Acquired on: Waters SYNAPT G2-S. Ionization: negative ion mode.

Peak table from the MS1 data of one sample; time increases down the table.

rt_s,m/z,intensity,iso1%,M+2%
799,584.792,1.1e3,-,-
799,689.825,9.5e2,-,-
799,764.747,9.3e2,-,-
799,322.889,9.1e2,-,-
799,626.778,8.6e2,-,-
799,621.839,8.3e2,-,-
799,680.788,8.1e2,-,-
799,402.901,8.0e2,-,-
799,474.834,7.4e2,-,-
799,696.762,6.9e2,-,-
799,333.934,6.6e2,-,-
799,849.750,6.3e2,-,-
799,544.815,6.1e2,-,-
799,528.845,5.8e2,-,-
799,406.848,5.6e2,-,-
799,654.778,5.5e2,-,-
799,476.832,5.3e2,-,-
799,104.953,5.3e2,-,-
799,376.897,4.6e2,-,-
799,732.797,4.5e2,-,-
799,586.793,3.6e2,-,-
799,490.806,3.5e2,-,-
799,172.940,2.8e2,-,-
803,206.896,2.9e2,-,-
803,393.166,2.8e2,-,-
803,106.004,2.4e2,-,-
803,114.989,2.3e2,-,-
807,134.865,1.1e3,-,-
807,132.867,1.1e3,-,-
807,135.970,9.1e2,-,-
807,353.195,8.7e2,-,-
807,339.907,4.7e2,-,-
807,136.862,4.5e2,-,-
811,246.072,1.1e3,-,-
811,328.900,3.9e2,-,-
811,324.859,3.6e2,-,-
811,306.826,1.6e2,-,-
816,238.075,1.0e3,-,-
816,240.907,9.6e2,-,-
816,245.064,7.5e2,-,-
816,261.847,6.4e2,-,-
816,184.876,5.5e2,-,-
816,127.870,3.3e2,-,-
819,149.993,7.8e2,-,-
819,118.966,3.2e2,-,-
819,396.883,2.9e2,-,-
819,340.831,2.5e2,-,-
819,144.943,1.9e2,-,-
819,344.806,1.6e2,-,-
824,307.852,1.1e3,-,-
824,323.851,9.6e2,-,-
824,291.880,9.5e2,-,-
824,150.915,7.9e2,-,-
824,263.863,7.3e2,-,-
824,392.775,6.5e2,-,-
824,225.895,6.2e2,-,-
824,166.909,6.1e2,-,-
824,550.790,5.9e2,-,-
824,326.900,5.3e2,-,-
824,486.777,4.1e2,-,-
824,407.808,3.8e2,-,-
824,308.860,3.4e2,-,-
824,379.815,3.3e2,-,-
824,180.897,2.6e2,-,-
824,456.746,2.5e2,-,-
824,537.756,2.5e2,-,-
824,227.892,2.2e2,-,-
824,221.876,2.1e2,-,-
824,226.874,1.7e2,-,-
827,194.904,1.1e3,-,-
827,143.935,1.0e3,-,-
827,492.797,9.5e2,-,-
827,294.826,9.5e2,-,-
827,211.906,9.3e2,-,-
827,135.901,8.5e2,-,-
827,149.907,8.3e2,-,-
827,350.853,7.0e2,-,-
827,418.839,7.0e2,-,-
827,482.803,6.4e2,-,-
827,359.866,6.3e2,-,-
827,218.866,6.2e2,-,-
827,102.948,6.1e2,-,-
827,173.870,5.9e2,-,-
827,206.971,5.7e2,-,-
827,148.899,5.0e2,-,-
827,388.796,4.5e2,-,-
827,463.760,4.1e2,-,-
827,152.923,3.7e2,-,-
827,422.815,3.3e2,-,-
827,469.769,3.3e2,-,-
827,149.927,3.3e2,-,-
827,250.837,3.2e2,-,-
827,644.733,2.6e2,-,-
827,312.837,2.5e2,-,-
827,592.716,2.5e2,-,-
827,637.716,2.5e2,-,-
827,162.981,2.0e2,-,-
827,631.705,1.8e2,-,-
827,495.837,1.8e2,-,-
831,163.940,1.1e3,-,-
831,371.895,9.4e2,-,-
831,161.925,8.4e2,-,-
831,278.850,8.0e2,-,-
831,605.744,7.0e2,-,-
831,237.906,6.5e2,-,-
831,307.887,6.3e2,-,-
831,618.775,5.3e2,-,-
831,427.851,5.3e2,-,-
831,428.788,5.0e2,25,-
831,241.897,4.2e2,-,-
831,395.774,4.1e2,-,-
831,260.859,3.6e2,-,-
831,478.766,3.6e2,-,-
831,354.831,3.6e2,-,-
831,491.799,3.5e2,-,-
831,247.891,3.3e2,-,-
831,624.788,3.3e2,-,-
831,193.916,3.2e2,-,-
831,508.767,3.2e2,-,-
831,456.782,3.1e2,-,-
831,339.823,3.0e2,-,-
831,311.829,2.8e2,-,-
831,375.839,2.5e2,-,-
831,330.841,2.4e2,-,-
831,686.759,2.4e2,-,-
831,660.701,2.2e2,-,-
831,421.804,2.0e2,-,-
831,378.773,2.0e2,-,-
831,546.749,1.9e2,-,-
831,469.812,1.7e2,-,-
831,595.797,1.6e2,-,-
836,556.805,6.9e2,-,-
836,595.689,3.5e2,-,-
836,443.824,3.4e2,-,-
836,137.899,3.4e2,-,-
836,410.804,2.9e2,-,-
836,659.701,2.5e2,-,-
836,543.785,2.4e2,-,-
836,395.858,1.9e2,-,-
839,290.882,5.1e2,-,-
839,190.872,4.2e2,-,-
839,425.812,4.0e2,-,-
839,531.745,3.2e2,-,-
839,437.843,2.9e2,-,-
839,476.832,2.7e2,-,-
839,321.854,2.7e2,-,-
839,475.794,2.4e2,-,-
839,331.856,1.6e2,-,-
839,151.896,1.5e2,-,-
844,398.859,4.2e2,-,-
844,574.748,4.0e2,38,56
844,205.932,3.0e2,-,-
844,489.820,3.0e2,-,-
844,244.878,2.7e2,-,-
844,410.780,2.7e2,-,-
844,147.935,2.0e2,-,-
844,493.800,1.8e2,-,-
847,447.830,2.6e2,-,-
847,186.937,1.6e2,-,-
847,153.914,1.2e2,-,-
852,212.002,3.7e2,-,-
852,303.910,2.6e2,-,-
852,248.906,2.0e2,-,-
852,313.845,2.0e2,-,-
852,324.853,1.8e2,-,-
852,627.765,1.4e2,-,-
855,117.935,5.8e2,-,-
855,497.809,2.1e2,-,-
859,273.859,2.7e2,-,-
859,425.815,2.3e2,-,-
859,303.845,1.6e2,-,-
859,617.779,1.6e2,-,-
859,534.831,1.4e2,-,-
863,241.881,4.7e2,-,-
867,309.867,2.0e2,-,-
867,291.862,1.4e2,-,-
867,275.883,1.3e2,-,-
872,435.846,2.2e2,-,-
887,241.898,4.8e2,-,-
